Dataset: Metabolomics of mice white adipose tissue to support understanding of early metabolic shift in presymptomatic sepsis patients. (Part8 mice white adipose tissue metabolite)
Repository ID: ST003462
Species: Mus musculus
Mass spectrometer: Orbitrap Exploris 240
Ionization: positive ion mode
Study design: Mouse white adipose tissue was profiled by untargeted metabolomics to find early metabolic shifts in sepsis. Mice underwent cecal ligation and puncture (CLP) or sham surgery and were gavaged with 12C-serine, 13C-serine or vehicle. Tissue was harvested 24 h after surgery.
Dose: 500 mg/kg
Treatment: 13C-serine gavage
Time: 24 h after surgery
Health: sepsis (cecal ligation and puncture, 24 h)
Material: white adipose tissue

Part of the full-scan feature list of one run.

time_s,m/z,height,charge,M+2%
447,796.527,1.4e6,-,-
447,796.488,1.2e6,-,-
447,796.410,1.1e6,-,-
447,767.694,8.8e5,-,-
447,824.843,8.8e5,-,-
447,739.741,8.7e5,-,-
447,750.685,8.5e5,-,-
447,796.644,7.7e5,-,-
447,773.578,7.7e5,3,-
447,687.536,5.9e5,-,-
447,900.335,3.8e5,-,-
447,928.291,1.5e6,-,-
447,686.642,1.4e6,2,-
447,773.746,1.3e6,3,-
447,767.176,1.1e6,-,-
447,686.391,9.6e5,2,-
447,928.094,8.9e5,-,-
447,928.691,8.5e5,-,-
447,796.720,6.9e5,-,-
447,914.283,3.6e5,-,-
448,934.015,8.8e5,-,-
448,341.034,7.9e5,-,-
448,301.041,6.3e5,-,-
449,798.217,4.2e5,-,-
449,170.118,2.8e5,-,-
450,642.531,1.5e6,3,-
450,771.437,9.7e5,-,-
450,770.637,9.3e5,-,-
450,163.112,9.2e5,-,-
450,167.107,4.8e5,-,-
451,703.383,9.1e5,2,-
451,847.658,3.4e5,-,-
452,754.826,7.1e5,-,-
452,293.196,5.8e5,-,-
452,754.629,4.8e5,-,-
452,241.142,2.6e5,-,-
453,755.027,1.1e6,-,-
453,755.229,6.7e5,-,-
453,943.779,3.8e5,-,-
454,212.164,1.6e6,-,-
455,151.112,4.4e5,-,-
455,268.188,9.9e5,-,-
455,236.162,7.9e5,-,-
455,197.152,5.7e5,-,-
455,109.065,5.3e5,-,-
456,347.170,1.0e6,-,-
456,179.143,3.2e5,-,-
457,247.130,9.4e5,-,-
457,216.196,1.1e6,-,-
457,225.110,7.1e5,-,-
457,185.117,5.6e5,-,-
457,217.143,5.4e5,-,-
457,238.178,5.3e5,-,-
458,181.122,9.2e5,-,-
458,213.149,3.1e5,-,-
458,125.096,2.4e5,-,-
459,483.304,7.5e5,-,-
459,527.330,7.4e5,-,-
459,169.122,6.9e5,-,-
459,251.200,2.5e5,-,-
459,381.254,1.1e6,-,-
459,193.120,3.4e5,-,-
460,205.143,1.2e6,-,-
460,223.133,7.1e5,-,-
460,683.545,6.8e5,-,-
460,186.149,6.5e5,-,-
460,683.713,5.6e5,-,-
460,819.850,5.3e5,-,-
460,205.122,4.1e5,-,-
460,201.149,3.2e5,-,-
460,209.115,3.1e5,-,-
460,271.190,2.5e5,-,-
461,257.222,1.2e6,-,-
461,315.134,7.1e5,-,-
461,337.116,6.6e5,-,-
461,144.138,6.5e5,-,-
461,241.141,5.9e5,-,-
461,187.133,4.4e5,-,-
461,137.096,3.2e5,-,-
461,104.963,2.6e5,-,-
461,367.269,1.4e6,-,-
461,163.075,9.6e5,-,-
461,261.110,3.2e5,-,-
461,381.298,2.3e5,-,-
462,357.049,3.9e5,-,-
462,153.127,3.8e5,-,-
462,211.132,2.9e5,-,-
462,239.164,2.1e5,-,-
463,259.238,1.6e6,-,-
463,200.164,4.7e5,-,-
463,90.977,3.4e5,-,-
463,235.169,2.5e5,-,-
463,264.873,2.2e5,-,-
463,130.159,2.1e5,-,-
464,251.128,1.4e6,-,-
464,233.117,1.3e6,-,-
464,339.054,9.9e5,-,-
464,217.122,9.3e5,-,-
464,267.195,5.6e5,-,-
464,198.185,5.0e5,-,-
